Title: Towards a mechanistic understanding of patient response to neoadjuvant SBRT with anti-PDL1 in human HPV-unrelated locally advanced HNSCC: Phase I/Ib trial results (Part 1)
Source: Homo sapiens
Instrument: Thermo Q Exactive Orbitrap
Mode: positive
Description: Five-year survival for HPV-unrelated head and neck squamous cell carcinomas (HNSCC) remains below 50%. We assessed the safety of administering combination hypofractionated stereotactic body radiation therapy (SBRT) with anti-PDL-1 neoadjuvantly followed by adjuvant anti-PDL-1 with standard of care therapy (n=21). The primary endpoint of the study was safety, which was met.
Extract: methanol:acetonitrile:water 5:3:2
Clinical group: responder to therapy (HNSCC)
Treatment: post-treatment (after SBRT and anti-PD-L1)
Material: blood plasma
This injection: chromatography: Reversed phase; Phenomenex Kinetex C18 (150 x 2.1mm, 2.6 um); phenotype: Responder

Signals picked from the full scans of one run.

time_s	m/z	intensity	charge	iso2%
66	357.066	3.1e4	-	-
66	200.201	3.0e4	-	-
66	109.102	1.1e5	-	-
66	131.070	3.7e4	-	-
66	143.082	2.6e4	-	-
67	80.025	2.7e4	-	-
67	359.028	2.9e4	-	-
67	211.133	2.2e4	-	-
67	70.030	5.0e4	-	-
68	520.139	3.0e4	-	-
68	185.081	2.8e4	-	-
68	613.163	2.5e4	-	-
68	173.078	8.0e4	-	-
68	95.086	6.7e4	-	-
68	126.103	6.0e4	-	-
68	280.162	5.4e4	-	-
68	174.953	4.5e4	-	-
68	657.226	4.2e4	-	-
68	611.187	3.1e4	-	-
68	137.071	3.0e4	-	-
68	539.145	2.8e4	-	-
68	121.065	2.7e4	-	-
68	125.024	2.6e4	-	-
68	182.058	2.4e4	-	-
69	126.972	6.5e4	-	-
69	131.049	4.6e4	-	-
69	172.206	3.7e4	-	-
69	322.077	3.6e4	-	-
69	162.007	3.6e4	-	-
69	104.031	3.4e4	-	-
69	371.020	3.1e4	-	-
69	130.159	3.0e4	-	-
69	115.070	2.8e4	-	-
69	154.967	2.8e4	-	-
69	129.091	2.7e4	-	-
69	202.107	2.4e4	-	-
69	347.012	3.7e4	-	-
69	510.185	3.5e4	-	-
69	367.991	3.2e4	-	-
69	130.123	3.1e4	-	-
69	88.113	2.6e4	-	-
69	71.050	2.5e4	-	-
69	215.164	2.4e4	-	-
69	150.055	2.2e4	-	-
70	184.985	8.9e4	-	-
70	213.148	3.6e4	-	-
70	101.035	3.3e4	-	-
70	164.067	3.1e4	-	-
70	127.058	2.5e4	-	-
70	109.065	2.5e4	-	-
70	168.102	2.2e4	-	-
72	143.040	3.2e5	-	-
72	148.018	2.3e5	-	-
72	82.538	1.9e5	-	-
72	123.041	1.7e5	-	-
72	172.956	1.4e5	-	-
72	146.118	1.2e5	-	-
72	97.992	9.6e4	-	-
72	149.060	9.2e4	-	-
72	583.207	8.1e4	-	-
72	656.226	7.7e4	-	-
72	140.071	7.0e4	-	-
72	139.988	6.9e4	-	-
72	174.034	5.1e4	-	-
72	241.104	4.6e4	-	-
72	73.533	4.3e4	-	-
72	146.060	3.4e4	-	-
72	217.105	3.2e4	-	-
72	180.102	3.0e4	-	-
72	263.149	2.8e4	-	-
72	613.163	2.8e4	-	-
72	141.102	2.6e4	-	-
72	174.128	2.6e4	-	-
72	241.179	2.6e4	-	-
72	151.035	2.8e5	1	15
72	120.024	2.4e5	-	-
72	141.959	2.3e5	-	-
72	130.008	2.3e5	-	-
72	79.019	2.0e5	-	-
72	99.056	1.5e5	-	-
72	145.035	1.4e5	-	-
72	129.055	1.4e5	-	-
72	200.972	1.3e5	-	-
72	209.092	1.0e5	-	-
72	171.034	9.4e4	-	-
72	99.513	8.7e4	-	-
72	135.003	8.6e4	-	-
72	172.977	8.5e4	-	-
72	156.042	7.7e4	-	-
72	95.044	6.8e4	-	-
72	264.180	6.3e4	-	-
72	167.998	6.0e4	-	-
72	111.520	5.4e4	-	-
72	240.180	5.2e4	-	-
72	149.940	4.8e4	-	-
72	196.154	4.8e4	-	-
72	337.075	4.4e4	-	-
72	185.983	4.3e4	-	-
72	110.009	4.2e4	-	-
72	202.029	4.1e4	-	-
72	192.065	3.5e4	-	-
72	152.995	3.3e4	-	-
72	103.055	3.1e4	-	-
72	658.225	3.1e4	-	-
72	510.185	3.0e4	-	-
72	113.108	3.0e4	-	-
72	106.050	2.7e4	-	-
72	150.077	2.6e4	-	-
72	197.117	2.5e4	-	-
72	150.091	2.3e4	-	-
72	125.043	2.3e4	-	-
72	204.123	2.9e4	-	-
73	70.013	8.1e4	-	-
73	180.990	3.6e4	-	-
74	131.082	7.9e4	-	-
74	91.028	5.6e4	-	-
74	140.082	3.7e4	-	-
74	125.038	3.0e4	-	-
74	171.076	2.2e4	-	-
75	83.038	3.2e4	-	-
75	90.977	3.0e4	-	-
75	182.092	2.6e4	-	-
75	213.983	2.6e4	-	-
75	232.154	2.5e4	-	-
75	150.055	2.5e4	-	-
75	145.133	2.2e4	-	-
76	80.025	2.6e4	-	-
76	411.093	2.0e4	-	-
76	121.040	1.8e4	-	-
77	109.065	2.4e4	-	-
78	121.065	2.2e4	-	-
78	186.112	2.0e4	-	-
78	129.055	1.2e5	-	-
78	357.066	2.8e4	-	-
78	237.221	2.6e4	-	-
78	100.510	2.6e4	-	-
78	172.169	2.6e4	-	-
78	100.012	2.6e4	-	-
79	83.537	3.5e4	-	-
79	71.050	2.6e4	-	-
79	301.141	2.6e4	-	-
79	595.135	2.6e4	-	-
79	185.081	2.3e4	-	-
79	107.086	2.2e4	-	-
80	779.855	2.4e4	-	-
81	129.055	1.2e5	-	-
81	245.034	2.8e4	-	-
81	102.971	5.5e4	-	-
81	106.095	5.2e4	-	-
81	121.101	3.6e4	-	-
81	371.020	2.9e4	-	-
81	613.163	2.5e4	-	-
81	163.112	2.3e4	-	-
81	130.077	2.3e4	-	-
81	133.097	2.3e4	-	-
82	193.122	2.4e4	-	-
82	241.179	2.5e4	-	-
83	128.107	1.0e5	-	-
83	269.247	2.8e4	-	-
83	227.022	2.5e4	-	-
83	168.055	2.5e4	-	-
83	164.067	2.5e4	-	-
83	125.043	2.3e4	-	-
83	94.547	3.2e4	-	-
83	73.029	2.3e4	-	-
84	70.074	3.6e4	-	-
84	109.065	2.5e4	-	-
85	115.964	5.4e4	-	-
85	178.991	4.6e4	-	-
85	120.981	3.6e4	-	-
85	109.076	3.4e4	-	-
85	367.991	3.3e4	-	-
85	205.016	3.2e4	-	-
85	162.007	3.2e4	-	-
85	211.169	3.2e4	-	-
85	80.025	3.1e4	-	-
85	169.097	2.7e4	-	-
85	171.076	2.6e4	-	-
85	152.995	2.6e4	-	-
85	106.050	2.5e4	-	-
85	150.077	2.4e4	-	-
85	98.513	3.7e5	-	-
85	143.997	3.4e5	-	-
85	113.071	3.1e5	-	-
85	279.159	2.9e5	-	-
85	346.009	2.8e5	-	-
85	159.969	2.1e5	-	-
85	131.974	1.6e5	-	-
85	176.013	1.4e5	-	-
85	508.188	1.4e5	1	22
85	582.207	1.4e5	-	-
85	434.169	1.2e5	1	-
85	128.019	1.2e5	-	-
85	69.046	1.1e5	-	-
85	533.938	9.9e4	-	-
85	157.013	8.4e4	-	-
85	360.150	8.3e4	-	-
85	230.070	7.6e4	-	-
85	189.043	6.1e4	-	-
85	150.014	5.8e4	-	-
85	122.019	5.3e4	-	-
85	102.014	5.3e4	-	-
85	173.030	5.1e4	-	-
85	221.060	5.0e4	-	-
85	197.006	4.7e4	-	-
85	584.205	4.6e4	-	-
85	207.054	4.4e4	-	-
85	122.055	4.0e4	-	-
85	192.050	3.8e4	-	-
85	80.949	3.5e4	-	-
85	133.562	3.5e4	-	-
85	141.983	3.3e4	-	-
85	219.966	3.2e4	-	-
85	482.153	3.1e4	-	-
85	221.117	3.0e4	-	-
85	89.072	2.9e4	-	-
85	94.066	2.9e4	-	-
85	152.036	2.9e4	-	-
85	188.128	2.9e4	-	-
85	359.028	2.8e4	-	-
85	103.087	2.7e4	-	-
85	658.224	2.7e4	-	-
85	241.179	2.7e4	-	-
85	305.179	2.7e4	-	-
85	730.244	2.6e4	-	-
85	204.123	2.5e4	-	-
85	263.149	2.4e4	-	-
85	143.082	2.3e4	-	-
85	121.040	3.2e4	-	-
85	180.087	2.5e4	-	-
86	237.221	2.7e4	-	-
86	253.216	2.8e4	-	-
86	269.107	2.7e4	-	-
86	88.024	1.8e5	-	-
87	594.157	3.5e4	-	-
87	159.102	2.7e4	-	-
87	595.136	2.7e4	-	-
88	429.088	2.6e4	-	-
88	411.093	2.5e4	-	-
88	179.107	2.2e4	-	-
88	142.123	2.2e4	-	-
89	367.991	3.0e4	-	-
89	168.055	2.0e4	-	-
90	94.547	2.8e4	-	-
90	83.038	2.5e4	-	-
90	73.029	2.5e4	-	-
90	75.045	2.7e4	-	-
90	167.081	2.7e4	-	-
90	284.266	2.3e4	-	-
90	150.091	2.4e4	-	-
91	185.023	4.1e4	-	-
91	100.033	3.0e4	-	-
91	100.510	3.0e4	-	-
91	159.065	3.0e4	-	-
91	154.967	2.7e4	-	-
91	241.179	2.6e4	-	-
91	137.071	2.5e4	-	-
91	152.995	2.3e4	-	-
92	109.522	2.8e4	-	-
92	127.058	2.3e4	-	-
92	183.989	3.1e4	-	-
92	113.108	2.2e4	-	-
93	138.091	3.7e4	-	-
93	301.141	2.2e4	-	-
93	158.986	1.9e4	-	-
94	174.128	2.6e4	-	-
94	208.039	4.0e4	-	-
94	130.077	2.6e4	-	-
94	150.055	2.4e4	-	-
94	99.014	2.2e4	-	-
95	186.981	3.7e4	-	-
95	331.284	2.9e4	-	-
95	162.998	2.8e4	-	-
95	167.081	2.7e4	-	-
95	89.072	2.3e4	-	-
95	197.117	2.2e4	-	-
95	141.102	2.1e4	-	-
95	148.977	6.7e4	-	-
95	510.862	6.1e4	-	-
95	150.091	2.6e4	-	-
95	164.067	2.5e4	-	-
95	130.159	2.5e4	-	-
95	172.170	2.3e4	-	-
95	141.051	4.3e4	-	-
95	595.136	3.1e4	-	-
95	357.066	2.9e4	-	-
95	143.081	2.9e4	-	-
95	109.029	2.2e4	-	-
96	100.012	2.5e4	-	-
96	667.175	3.4e4	-	-
97	215.164	2.9e4	-	-
97	182.048	2.5e4	-	-
97	158.961	3.3e5	-	-
97	505.907	1.8e5	-	-
97	139.982	1.2e5	-	-
97	128.951	1.2e5	-	-
97	169.977	7.3e4	-	-
97	658.740	6.5e4	-	-
97	183.138	4.6e4	-	-
97	130.967	4.0e4	-	-
97	227.022	3.2e4	-	-
97	138.066	3.2e4	-	-
97	168.102	3.0e4	-	-
97	87.100	2.9e4	-	-
97	107.086	2.7e4	-	-
97	447.099	2.7e4	-	-
97	118.032	2.3e4	-	-
98	171.993	1.2e5	-	-
98	200.201	2.5e4	-	-
98	129.074	2.1e4	-	-
98	176.972	1.0e5	-	-
98	121.040	4.5e4	-	-
98	111.985	4.2e4	-	-
98	71.050	2.8e4	-	-
98	73.029	2.6e4	-	-
99	114.972	5.6e4	-	-
99	186.956	1.2e5	-	-
99	171.101	6.2e4	-	-
99	109.023	3.5e4	-	-
99	133.101	3.0e4	-	-
99	828.784	2.7e4	-	-
100	187.133	3.4e4	-	-
100	281.247	2.2e4	-	-
100	199.988	2.5e5	-	-
100	194.117	1.3e5	-	-
100	698.728	1.1e5	-	-
100	315.093	1.0e5	-	-
100	205.086	8.2e4	-	-
100	129.102	5.5e4	-	-
100	228.232	5.1e4	-	-
100	332.206	4.5e4	-	-
100	179.091	3.9e4	-	-
100	447.099	3.3e4	-	-
100	129.091	3.3e4	-	-
100	213.148	3.3e4	-	-
100	193.122	3.0e4	-	-
100	705.211	2.6e4	-	-
101	214.089	2.5e5	-	-
101	332.119	9.4e4	-	-
101	714.702	8.6e4	-	-
101	253.216	3.8e4	-	-
101	539.145	3.3e4	-	-
101	127.058	2.4e4	-	-
101	179.107	2.3e4	-	-
101	151.099	9.9e4	-	-
101	391.108	6.2e4	-	-
101	612.162	4.0e4	-	-
101	730.743	3.5e4	-	-
101	331.284	3.0e4	-	-
101	130.123	2.9e4	-	-
101	100.510	2.6e4	-	-
101	157.083	8.1e4	-	-
101	374.098	3.6e4	-	-
101	594.156	3.5e4	-	-
101	121.101	3.0e4	-	-
102	359.903	1.6e5	2	-
102	135.102	1.5e5	-	-
102	464.131	1.5e5	-	-
102	356.384	1.2e5	-	-
102	687.865	1.1e5	-	-
102	703.212	9.6e4	1	-
102	232.154	8.8e4	-	-
102	641.737	7.5e4	-	-
102	117.091	7.4e4	-	-
102	347.379	7.1e4	-	-
102	481.157	7.0e4	-	-
102	731.704	6.8e4	-	-
102	214.122	6.3e4	-	-
102	94.546	5.7e4	-	-
102	739.755	5.3e4	-	-
102	759.697	5.3e4	-	-
102	264.090	5.1e4	-	-
102	157.122	4.9e4	-	-
102	235.133	4.7e4	-	-
102	182.058	3.3e4	-	-
102	699.863	2.8e4	-	-
102	201.148	2.8e4	-	-
102	190.993	2.8e4	-	-
102	633.752	2.7e5	-	-
102	355.070	2.5e5	-	-
102	674.808	1.8e5	-	-
102	243.099	1.6e5	-	-
102	121.029	1.3e5	-	-
102	539.867	1.2e5	-	-
102	625.761	7.1e4	-	-
102	444.857	6.9e4	-	-
102	631.372	6.3e4	-	-
102	712.752	5.4e4	-	-
102	153.055	4.3e4	-	-
102	632.191	3.6e4	-	-
102	673.813	1.7e5	-	-
102	622.991	1.3e5	-	-
102	640.802	1.3e5	-	-
102	657.818	7.9e4	-	-
102	401.994	7.5e4	-	-
102	646.800	6.6e4	-	-
102	689.807	5.3e4	-	-
102	520.138	5.3e4	-	-
102	180.102	3.6e4	-	-
103	185.128	2.8e5	-	-
